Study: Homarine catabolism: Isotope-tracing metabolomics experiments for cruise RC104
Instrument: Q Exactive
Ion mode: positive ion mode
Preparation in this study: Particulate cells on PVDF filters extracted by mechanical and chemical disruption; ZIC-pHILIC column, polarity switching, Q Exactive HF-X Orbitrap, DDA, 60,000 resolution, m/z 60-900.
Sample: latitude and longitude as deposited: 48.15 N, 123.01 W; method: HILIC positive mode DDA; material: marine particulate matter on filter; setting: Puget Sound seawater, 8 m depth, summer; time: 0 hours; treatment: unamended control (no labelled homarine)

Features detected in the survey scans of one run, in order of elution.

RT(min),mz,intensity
23.72,71.030,1.9e4
23.72,178.023,1.8e4
23.72,95.040,1.4e4
23.72,112.076,1.3e4
23.72,233.122,1.3e4
23.72,390.939,1.0e4
23.72,119.062,9.9e3
23.72,99.092,8.2e3
23.72,238.035,8.0e3
23.72,136.062,7.9e3
23.75,88.023,1.5e4
23.75,142.097,1.4e4
23.75,219.971,1.1e4
23.75,114.066,8.7e3
23.77,165.064,3.8e4
23.77,99.988,1.6e4
23.77,133.967,1.5e4
23.79,241.999,1.2e4
23.79,315.998,1.0e4
23.79,159.975,9.6e3
23.79,518.891,8.9e3
23.79,254.998,8.6e3
23.81,143.055,3.5e4
23.81,502.914,1.5e4
23.81,663.861,1.4e4
23.81,202.005,1.3e4
23.81,125.082,9.2e3
23.81,123.685,8.1e3
23.84,89.080,1.7e4
23.84,240.014,9.8e3
23.84,241.022,9.2e3
23.84,74.033,9.0e3
23.84,137.050,7.8e3
23.86,198.009,3.0e4
23.86,92.037,2.7e4
23.86,102.013,1.9e4
23.86,188.923,1.6e4
23.86,331.010,1.6e4
23.86,285.974,1.2e4
23.86,136.971,1.2e4
23.86,519.888,9.8e3
23.86,74.101,9.3e3
23.88,345.941,2.5e4
23.88,214.901,2.1e4
23.88,122.688,1.6e4
23.88,123.394,1.6e4
23.88,153.009,1.1e4
23.88,240.985,1.1e4
23.88,180.997,1.1e4
23.88,217.982,9.7e3
23.88,156.985,9.1e3
23.91,77.039,4.0e4
23.91,289.984,2.3e4
23.91,177.026,1.8e4
23.91,95.040,1.5e4
23.91,149.117,1.2e4
23.91,123.015,1.1e4
23.92,145.934,2.4e4
23.92,117.051,1.6e4
23.92,192.954,1.6e4
23.92,208.967,1.2e4
23.95,105.045,3.0e4
23.95,150.976,1.8e4
23.95,116.988,1.3e4
23.95,159.026,1.2e4
23.95,259.008,9.0e3
23.97,123.049,3.6e4
23.97,161.041,2.3e4
23.97,214.971,2.0e4
23.97,152.128,1.5e4
23.97,198.012,1.2e4
23.97,136.000,1.2e4
23.97,96.024,1.1e4
23.97,415.981,8.2e3
23.97,100.032,8.1e3
23.97,330.975,6.8e3
23.97,68.050,6.5e3
23.99,123.032,3.6e4
23.99,144.052,2.7e4
23.99,232.113,2.2e4
23.99,169.122,1.4e4
23.99,123.394,1.2e4
23.99,97.008,1.2e4
23.99,174.993,1.1e4
23.99,119.995,1.1e4
23.99,144.077,9.9e3
23.99,186.185,9.9e3
23.99,160.062,9.8e3
23.99,217.006,9.4e3
23.99,196.961,9.3e3
23.99,138.066,8.6e3
23.99,109.101,8.0e3
24.01,212.938,3.1e4
24.01,183.081,1.3e4
24.01,98.990,1.2e4
24.01,125.047,1.2e4
24.01,241.154,1.1e4
24.01,255.962,1.1e4
24.01,62.049,1.1e4
24.01,524.896,7.8e3
24.03,267.976,3.4e4
24.03,125.071,2.7e4
24.03,92.037,2.2e4
24.03,218.003,1.1e4
24.03,268.977,1.1e4
24.03,127.017,1.1e4
24.03,138.969,8.8e3
24.05,307.956,2.1e4
24.05,134.012,2.0e4
24.05,134.963,1.9e4
24.05,170.925,1.2e4
24.05,123.117,9.5e3
24.05,214.936,8.4e3
24.05,237.001,8.3e3
24.05,216.969,8.2e3
24.05,143.107,8.1e3
24.05,110.060,7.5e3
24.08,134.999,4.1e4
24.08,184.075,2.7e4
24.08,273.126,2.4e4
24.08,199.996,1.5e4
24.08,237.954,1.3e4
24.08,130.061,1.1e4
24.08,88.089,7.7e3
24.10,104.908,3.6e4
24.10,142.048,3.1e4
24.10,303.959,1.5e4
24.10,101.022,1.3e4
24.10,223.096,1.1e4
24.10,175.990,9.3e3
24.12,236.953,3.1e4
24.12,239.964,2.9e4
24.12,345.916,1.8e4
24.12,199.169,1.5e4
24.12,180.997,1.2e4
24.12,327.943,1.1e4
24.14,223.986,3.9e4
24.14,181.994,1.3e4
24.14,238.950,1.3e4
24.14,221.920,1.3e4
24.14,233.122,1.2e4
24.14,197.972,1.1e4
24.14,123.055,8.1e3
24.16,179.997,4.3e4
24.16,302.925,3.2e4
24.16,222.917,1.5e4
24.16,143.154,1.5e4
24.16,123.394,1.2e4
24.16,179.963,1.2e4
24.16,245.968,1.2e4
24.18,218.955,3.6e4
24.18,368.896,2.0e4
24.18,328.904,1.9e4
24.18,128.019,1.6e4
24.18,198.962,1.4e4
24.18,194.940,1.4e4
24.18,156.945,1.3e4
24.18,304.922,1.2e4
24.18,136.045,1.1e4
24.20,77.039,3.8e4
24.20,178.963,3.3e4
24.20,172.958,2.6e4
24.20,236.897,1.6e4
24.20,112.076,1.4e4
24.20,204.942,1.3e4
24.20,77.009,1.2e4
24.20,200.005,8.7e3
24.20,126.066,8.4e3
24.22,88.023,2.1e4
24.22,269.974,1.8e4
24.22,224.987,1.4e4
24.22,152.128,1.3e4
24.22,214.032,1.2e4
24.24,300.904,2.3e4
24.24,289.958,1.9e4
24.24,103.551,1.7e4
24.24,104.049,1.6e4
24.24,283.954,1.5e4
24.24,118.123,1.3e4
24.26,93.022,2.0e4
24.26,221.987,1.5e4
24.26,264.909,1.3e4
24.28,286.924,3.4e4
24.28,122.071,3.3e4
24.28,142.005,2.0e4
24.28,220.990,1.8e4
24.28,224.950,1.4e4
24.28,225.984,1.3e4
24.28,109.076,1.2e4
24.28,73.077,1.0e4
24.30,77.039,4.4e4
24.30,288.924,4.2e4
24.30,128.118,3.0e4
24.30,130.097,2.2e4
24.30,139.098,1.6e4
24.30,371.869,1.6e4
24.30,266.942,1.4e4
24.30,410.852,1.2e4
24.32,261.946,3.2e4
24.32,246.932,2.9e4
